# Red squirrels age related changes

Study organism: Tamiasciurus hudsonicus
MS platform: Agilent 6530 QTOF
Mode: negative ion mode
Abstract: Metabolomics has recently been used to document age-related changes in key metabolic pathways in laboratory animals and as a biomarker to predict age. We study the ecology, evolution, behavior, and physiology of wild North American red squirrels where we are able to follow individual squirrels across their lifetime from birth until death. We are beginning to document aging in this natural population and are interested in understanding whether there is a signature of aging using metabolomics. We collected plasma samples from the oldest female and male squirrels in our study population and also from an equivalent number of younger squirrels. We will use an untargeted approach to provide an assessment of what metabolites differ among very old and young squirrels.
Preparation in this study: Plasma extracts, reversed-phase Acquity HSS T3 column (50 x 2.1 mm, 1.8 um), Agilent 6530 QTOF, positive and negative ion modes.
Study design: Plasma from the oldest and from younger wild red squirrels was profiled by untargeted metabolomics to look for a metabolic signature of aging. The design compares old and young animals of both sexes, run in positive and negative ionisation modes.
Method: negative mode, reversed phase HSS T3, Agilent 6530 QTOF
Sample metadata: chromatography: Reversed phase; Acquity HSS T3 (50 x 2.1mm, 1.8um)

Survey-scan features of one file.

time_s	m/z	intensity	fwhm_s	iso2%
33	530.870	5.9e3	2	-
33	802.823	5.3e3	2	-
33	462.879	3.8e3	2	-
33	896.813	2.1e3	2	-
33	332.922	1.1e4	2	-
33	264.934	7.1e3	2	-
33	734.824	4.1e3	3	-
33	504.870	3.6e3	3	-
33	128.959	3.5e3	2	-
34	352.912	3.5e3	2	-
34	281.074	2.3e3	3	-
34	216.937	2.3e3	4	-
34	170.943	1.1e4	2	-
34	298.887	9.5e3	2	-
34	414.987	9.2e3	2	-
34	230.899	8.6e3	2	-
34	240.929	7.0e3	2	-
34	351.017	5.3e3	3	-
34	356.846	4.9e3	2	-
34	199.070	4.6e3	2	-
34	373.007	2.8e3	2	-
34	329.036	2.4e3	3	-
35	286.861	1.0e4	3	-
35	288.858	1.0e4	3	-
35	393.005	8.7e3	3	-
35	218.873	6.8e3	2	-
35	145.097	4.7e3	3	-
35	160.915	4.3e3	3	-
35	96.922	3.9e3	2	-
35	222.049	3.0e3	2	-
35	588.864	3.0e3	2	-
35	354.847	2.7e3	3	-
35	648.818	2.5e3	2	-
35	546.880	2.2e3	2	-
35	664.791	2.0e3	2	-
35	172.022	1.9e3	2	-
35	606.833	3.0e3	3	-
35	466.937	2.0e3	2	-
37	588.832	3.5e3	2	-
37	820.676	1.5e3	3	-
38	108.864	4.4e3	3	-
38	123.966	2.4e3	3	-
38	110.861	3.8e3	3	-
39	212.807	3.1e3	3	-
39	132.901	2.5e3	3	-
39	156.979	4.7e3	3	-
39	130.016	4.0e3	3	-
41	985.174	8.2e3	2	-
41	955.971	3.8e3	5	-
42	979.164	6.3e3	4	-
42	695.092	5.3e3	3	-
42	863.124	1.1e4	2	-
42	641.007	9.7e3	3	-
42	857.115	9.0e3	3	16
42	955.093	6.0e3	2	-
42	763.054	5.3e3	3	-
42	625.038	4.7e3	4	-
42	879.099	4.0e3	2	-
42	977.076	3.3e3	2	-
42	544.036	2.5e3	3	-
42	965.193	2.0e3	8	-
43	757.047	6.6e3	2	-
43	634.996	5.5e3	3	-
43	835.130	5.1e3	4	-
43	735.063	4.3e3	2	-
43	557.989	2.3e3	3	-
43	743.076	2.2e3	3	-
43	523.048	1.8e3	3	-
43	603.056	1.5e3	3	-
43	613.005	2.2e3	3	-
44	937.206	3.3e3	6	-
45	958.183	6.0e3	11	-
45	659.057	2.1e3	4	-
46	972.138	5.3e3	11	31
46	959.171	3.5e3	11	35
46	623.128	3.1e3	7	-
46	703.125	2.6e3	7	-
46	647.080	1.6e3	5	-
46	960.169	1.5e3	6	-
46	959.179	3.6e3	9	-
46	645.090	3.3e3	8	-
46	951.164	3.1e3	8	-
46	225.057	2.6e3	4	-
46	637.092	1.9e3	6	-
47	608.156	3.8e3	8	-
47	644.097	3.3e3	3	-
47	913.208	2.6e3	8	-
47	417.075	2.1e3	7	-
47	273.072	1.7e3	6	-
47	387.014	1.6e3	5	-
48	950.157	3.4e3	9	-
48	644.106	3.0e3	8	-
49	315.043	8.8e3	6	-
49	658.065	7.0e3	11	-
49	487.079	5.5e3	6	7
49	133.013	4.2e3	5	-
49	557.021	1.5e3	5	-
50	126.997	8.6e3	5	-
50	329.036	8.1e3	11	-
50	344.996	6.1e3	14	-
50	96.967	8.7e3	12	-
50	985.170	2.4e3	8	-
51	148.979	4.7e3	11	-
51	659.071	3.1e3	9	-
51	218.066	6.0e3	4	-
51	480.060	1.5e3	4	-
52	240.048	1.0e4	5	-
52	164.011	8.4e3	4	-
52	185.993	7.8e3	5	-
52	257.077	7.7e3	3	-
52	308.097	5.7e3	5	-
52	665.091	4.2e3	8	-
52	130.029	3.5e3	3	-
52	166.009	3.2e3	4	-
52	187.991	2.9e3	5	-
52	464.089	1.9e3	4	-
52	413.030	1.5e3	12	-
52	486.071	3.0e3	4	-
52	226.010	2.4e3	4	-
52	318.043	2.2e3	5	-
52	687.072	2.1e3	8	28
52	680.048	1.9e3	8	-
52	131.035	1.7e3	5	-
53	351.021	4.1e3	9	-
53	296.061	1.7e3	4	-
53	769.071	1.6e3	7	-
53	345.999	1.4e3	6	-
53	671.102	5.0e3	12	-
53	393.005	3.4e3	8	44
53	455.000	2.4e3	7	-
53	371.022	2.1e3	8	-
53	693.082	2.1e3	9	-
54	112.986	5.7e3	8	-
54	116.070	5.2e3	5	-
54	112.038	1.9e3	6	-
54	190.022	1.6e3	3	-
54	401.954	1.4e3	7	-
54	180.065	7.3e3	6	-
54	433.016	5.5e3	9	11
54	320.063	1.9e3	4	-
55	342.012	3.1e3	4	-
56	101.024	3.2e3	6	-
56	148.042	3.0e3	7	-
56	225.060	2.9e3	6	-
56	257.021	1.5e3	7	-
56	157.011	7.2e3	6	-
56	243.061	6.7e3	4	-
56	503.074	6.7e3	8	-
56	116.035	4.2e3	5	-
56	456.007	1.6e3	11	-
56	373.011	1.6e3	10	-
56	119.035	6.3e3	10	-
56	208.975	4.5e3	9	-
56	346.055	2.9e3	4	-
56	259.000	2.8e3	8	-
56	525.056	2.6e3	4	-
56	205.034	2.4e3	6	-
56	826.453	2.2e3	2	-
56	817.148	1.9e3	8	-
56	862.431	1.6e3	3	54
57	248.977	6.7e3	8	-
57	497.064	2.1e3	10	-
58	224.979	9.1e3	6	30
58	189.040	6.0e3	4	-
58	115.003	4.6e3	3	-
58	160.060	4.0e3	5	-
58	270.960	2.7e3	6	-
58	250.975	2.7e3	9	-
58	202.997	2.4e3	6	-
58	188.052	1.8e3	5	-
58	336.994	1.7e3	3	-
58	333.092	1.5e3	4	-
58	325.016	2.3e3	5	-
58	414.988	1.9e3	6	-
58	534.005	1.4e3	7	-
59	286.970	5.9e3	6	-
59	717.082	2.5e3	7	-
59	601.043	2.4e3	10	-
59	403.011	6.2e3	5	-
59	187.038	4.8e3	5	-
59	126.997	4.6e3	5	-
59	448.992	3.6e3	6	-
59	617.018	2.7e3	5	-
60	695.100	6.4e3	7	11
60	133.048	3.3e3	4	-
60	696.101	1.8e3	5	-
60	185.054	1.7e3	4	-
60	571.037	5.9e3	5	10
60	397.001	5.1e3	4	16
60	663.001	2.7e3	9	-
60	579.063	2.0e3	11	-
60	673.114	1.5e3	8	-
60	931.090	1.5e3	7	-
61	611.008	2.5e3	5	-
61	383.027	2.5e3	5	-
61	785.045	1.5e3	5	-
61	382.030	1.1e4	6	-
61	337.049	5.4e3	6	-
61	549.054	3.1e3	15	-
61	565.028	2.2e3	6	-
61	669.005	2.1e3	4	-
61	266.985	2.0e3	4	-
61	479.001	2.0e3	7	-
62	96.959	8.5e3	6	-
62	623.024	4.6e3	4	-
62	500.975	3.7e3	4	-
62	589.021	1.6e3	5	-
62	112.009	3.8e3	5	-
62	194.022	2.9e3	4	-
63	442.977	2.6e3	6	-
63	174.008	3.1e3	4	-
63	87.006	3.0e3	5	-
63	193.143	2.0e3	6	-
63	221.062	1.9e3	4	-
63	772.015	1.6e3	8	-
64	407.030	1.1e4	3	-
64	613.018	6.6e3	5	10
64	435.956	5.0e3	5	-
64	422.005	2.6e3	6	-
64	422.999	1.9e3	5	-
64	635.007	1.0e4	5	13
64	656.991	4.3e3	7	-
64	558.002	3.8e3	10	-
64	833.046	2.8e3	4	-
64	870.999	2.7e3	5	-
64	849.016	2.3e3	5	-
64	525.979	2.0e3	6	-
64	436.965	1.8e3	5	-
64	757.054	1.6e3	9	-
65	524.979	1.1e4	6	12
65	855.030	4.9e3	5	-
65	760.973	2.7e3	5	-
65	719.101	2.3e3	5	-
65	877.011	2.2e3	7	-
65	540.954	2.0e3	6	-
65	326.944	1.6e3	8	-
65	741.082	4.5e3	5	-
66	331.028	9.0e3	4	-
66	303.032	5.7e3	6	-
66	73.029	3.3e3	5	-
66	546.962	2.2e3	10	-
66	168.023	2.1e3	3	-
66	625.044	1.7e3	5	-
66	353.010	1.6e3	4	-
66	259.006	5.9e3	6	-
66	213.001	4.8e3	6	-
66	448.993	4.2e3	4	10
66	442.982	3.3e3	5	-
66	387.018	2.7e3	11	-
67	135.030	2.1e3	4	-
67	229.032	1.5e3	4	-
67	270.960	4.9e3	6	-
67	332.952	4.0e3	7	-
67	280.989	2.0e3	7	-
67	236.972	1.7e3	5	-
67	549.056	1.6e3	7	-
67	224.984	1.5e3	4	-
68	147.028	5.4e3	4	-
68	272.957	2.0e3	6	-
68	315.046	1.8e3	20	-
68	185.006	1.6e3	5	-
68	174.976	2.9e3	3	-
68	208.974	2.1e3	9	-
69	157.011	4.4e3	13	-
69	148.980	1.8e3	11	-
70	146.982	4.0e3	14	-
71	225.061	3.2e3	33	-
71	185.055	1.6e3	7	-
72	179.055	5.8e3	46	-
72	289.065	1.6e3	4	-
72	329.036	1.7e3	30	-
73	342.040	4.3e3	8	-
73	196.022	7.2e3	6	-
73	85.030	4.8e3	11	-
73	308.096	2.4e3	6	-
73	195.811	1.5e3	10	-
74	185.993	8.2e3	6	-
74	247.985	4.8e3	5	-
74	187.996	3.1e3	6	-
74	257.077	3.1e3	4	-
74	240.046	2.8e3	5	-
74	164.012	2.7e3	5	-
74	314.069	2.2e3	5	-
74	197.808	1.8e3	11	-
74	324.033	1.6e3	3	-
74	331.088	1.4e3	6	-
75	164.948	3.5e3	14	-
75	133.050	2.0e3	6	-
76	115.004	1.6e3	4	-
76	96.965	3.7e3	44	-
77	208.976	1.8e3	12	-
78	160.061	3.7e3	6	-
78	341.999	1.5e3	2	-
78	151.026	8.8e3	5	-
78	155.014	2.8e3	5	-
79	199.071	3.9e3	5	-
79	222.991	3.2e3	8	-
80	240.022	2.6e3	5	-
80	300.016	2.3e3	9	-
80	316.041	1.9e3	11	-
80	248.054	8.9e3	10	-
80	238.025	7.1e3	8	-
80	306.080	3.3e3	5	-
80	360.130	1.9e3	8	-
80	239.023	1.5e3	4	-
81	424.136	1.1e4	4	-
81	383.123	6.9e3	4	-
81	73.030	5.5e3	5	-
81	216.041	5.2e3	6	-
81	320.074	3.4e3	3	14
81	257.030	3.4e3	3	-
81	188.055	2.2e3	4	-
81	441.081	1.9e3	6	-
81	218.038	1.9e3	6	-
81	174.978	5.8e3	5	-
81	236.970	3.7e3	6	-
81	185.007	3.5e3	5	-
81	176.975	2.5e3	4	-
81	331.028	2.3e3	5	-
82	463.149	2.5e3	4	-
82	361.090	4.3e3	5	-
82	219.080	3.8e3	6	-
83	289.067	8.7e3	6	-
83	341.033	2.0e3	6	-
83	333.097	1.5e3	7	-
84	347.108	2.8e3	5	-
84	205.036	2.8e3	6	-
84	260.025	4.8e3	5	-
85	191.143	1.8e3	7	-
85	320.063	1.8e3	5	-
86	259.007	1.5e3	6	-
87	147.029	1.1e4	5	-
87	885.446	1.6e3	4	46
87	849.470	1.6e3	4	-
87	197.026	2.1e3	8	-
89	267.098	2.3e3	5	-
90	221.066	8.9e3	4	-
91	188.045	5.5e3	13	-
91	188.002	4.9e3	7	-
91	232.029	2.9e3	6	-
91	342.001	1.5e3	5	-
92	283.104	3.2e3	14	-
92	154.920	2.3e3	25	-
92	304.097	1.6e3	10	-
92	160.998	1.0e4	14	-
92	256.116	6.3e3	10	-
92	162.995	3.9e3	13	-
92	177.034	3.3e3	11	-
92	130.189	2.3e3	11	-
92	139.016	1.8e3	6	-
92	193.024	1.7e3	22	-
92	120.014	1.4e3	28	-
93	229.069	1.0e4	4	-
93	311.136	2.3e3	4	-
93	338.181	2.0e3	7	-
93	389.185	1.7e3	5	-
93	199.030	1.5e3	2	-
93	297.055	1.4e3	4	-
93	253.092	6.7e3	13	-
93	324.103	1.8e3	11	-
94	197.067	4.8e3	8	-
94	203.049	2.9e3	6	-
94	258.144	2.5e3	5	-
94	239.021	1.8e3	7	-
94	334.113	1.4e3	8	-
95	247.041	1.8e3	12	-
96	283.161	3.3e3	12	-
96	266.062	2.2e3	15	-
96	260.045	1.5e3	11	-
97	255.960	2.1e3	12	-
97	226.074	1.8e3	11	-
97	279.040	1.6e3	5	-
97	351.151	1.4e3	9	-
97	165.037	2.7e3	11	-
97	310.149	1.6e3	6	-
98	217.030	9.9e3	14	-
98	147.065	2.0e3	9	-
99	199.073	3.7e3	9	-
100	161.988	5.1e3	6	-
101	129.019	2.4e3	8	-
101	142.051	1.4e3	4	-
102	955.972	2.6e3	118	40
103	128.053	3.5e3	11	-
103	197.050	4.0e3	4	-
104	197.807	2.1e3	20	-
104	248.975	1.9e3	18	-
104	195.810	1.6e3	22	-
105	384.046	1.9e3	10	-
108	232.998	1.5e3	7	-
109	229.903	1.5e3	9	-
109	229.069	8.2e3	4	-
109	222.989	3.6e3	8	-
109	227.904	1.8e3	10	-
109	219.077	1.6e3	12	-
110	286.072	6.4e3	4	-
111	264.090	3.1e3	4	-
111	205.035	3.0e3	5	-
112	285.916	3.8e3	10	-
112	144.067	2.1e3	4	-
113	528.192	1.5e3	4	-
